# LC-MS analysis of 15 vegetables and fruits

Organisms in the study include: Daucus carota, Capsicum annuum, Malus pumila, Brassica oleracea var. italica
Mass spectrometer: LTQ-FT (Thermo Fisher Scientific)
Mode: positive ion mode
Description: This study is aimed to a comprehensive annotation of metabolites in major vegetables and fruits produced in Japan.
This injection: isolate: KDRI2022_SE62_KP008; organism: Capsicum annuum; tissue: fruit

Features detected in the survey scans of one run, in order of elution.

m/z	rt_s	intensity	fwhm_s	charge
824.371	3743	1.8e4	18	-
1005.452	3746	2.5e5	18	1
413.268	3746	2.4e5	16	1
719.524	3746	1.7e5	18	1
739.389	3746	1.7e5	18	1
839.225	3746	1.5e5	13	1
1437.748	3746	1.5e5	16	1
859.394	3746	1.4e5	18	1
497.114	3746	1.4e5	19	1
395.258	3746	1.3e5	16	1
679.330	3746	1.3e5	18	1
847.570	3746	1.3e5	18	1
1309.693	3746	1.2e5	16	1
1189.686	3746	1.0e5	18	1
575.319	3746	9.1e4	21	1
614.740	3746	9.0e4	21	-
825.390	3746	8.6e4	16	1
479.103	3746	8.2e4	18	-
612.644	3746	7.9e4	21	-
1171.677	3746	7.7e4	21	1
395.118	3746	7.5e4	13	-
750.202	3746	7.4e4	23	-
559.325	3746	5.8e4	16	-
677.173	3746	5.6e4	23	-
823.379	3746	5.3e4	18	1
821.219	3746	5.3e4	16	-
964.832	3746	5.3e4	23	-
1007.475	3746	5.0e4	18	-
721.237	3746	4.9e4	16	-
1419.730	3746	4.8e4	21	1
271.242	3746	4.8e4	16	-
695.187	3746	4.4e4	18	-
967.422	3746	4.0e4	41	-
613.690	3746	3.6e4	18	-
641.166	3746	3.4e4	23	-
697.338	3746	3.4e4	13	-
541.313	3746	3.4e4	11	-
283.205	3746	3.4e4	16	-
1257.681	3746	3.3e4	18	1
357.245	3746	3.2e4	75	-
538.141	3746	3.0e4	16	-
861.554	3746	2.8e4	19	-
846.061	3746	2.5e4	38	1
969.397	3749	2.3e5	27	2
961.411	3749	1.7e5	23	1
591.176	3749	1.2e5	21	-
1167.505	3749	1.2e5	18	1
1044.652	3749	9.9e4	16	1
673.219	3749	9.8e4	23	-
1149.498	3749	9.7e4	20	1
968.893	3749	8.5e4	27	-
737.234	3749	7.5e4	20	-
721.379	3749	6.6e4	18	1
659.167	3749	6.2e4	18	-
1031.379	3749	5.7e4	19	-
249.060	3749	4.4e4	18	-
369.243	3749	4.3e4	13	-
615.791	3749	3.9e4	31	-
1291.694	3749	3.8e4	19	1
1023.605	3749	2.5e4	43	-
461.091	3749	2.1e4	29	-
285.220	3749	2.0e4	39	-
1022.469	3749	1.8e4	25	-
845.082	3749	1.8e4	39	-
901.428	3752	2.8e4	20	1
733.506	3752	2.3e4	10	-
1111.637	3752	2.2e4	16	-
966.124	3752	2.0e4	27	-
968.401	3752	1.8e4	20	-
561.166	3757	6.0e4	12	-
381.102	3757	2.3e4	15	-
693.315	3759	2.6e4	29	-
445.259	3763	2.3e4	16	-
1027.939	3766	1.9e4	14	-
244.190	3771	4.6e4	24	-
226.180	3771	3.9e4	20	-
962.238	3773	1.8e4	17	-
1043.628	3775	1.6e5	19	1
1025.619	3775	1.4e5	19	1
447.273	3775	1.2e5	19	1
845.379	3775	8.0e4	19	2
853.367	3775	7.3e4	16	2
879.561	3775	5.3e4	19	1
897.572	3775	3.3e4	16	1
1019.308	3775	2.8e4	33	-
1007.603	3775	2.5e4	26	1
717.506	3775	2.4e4	11	-
737.376	3775	2.0e4	14	-
608.203	3777	4.5e4	22	1
1003.427	3777	3.7e4	17	1
1021.441	3777	3.0e4	41	-
985.427	3777	2.1e4	22	1
1167.503	3782	2.5e4	19	-
744.418	3782	1.9e4	19	-
396.220	3788	5.3e4	16	-
896.452	3792	2.9e4	15	-
1041.615	3792	2.7e4	35	-
553.300	3796	7.7e4	21	1
611.302	3796	4.7e4	21	1
1019.299	3796	3.5e4	58	-
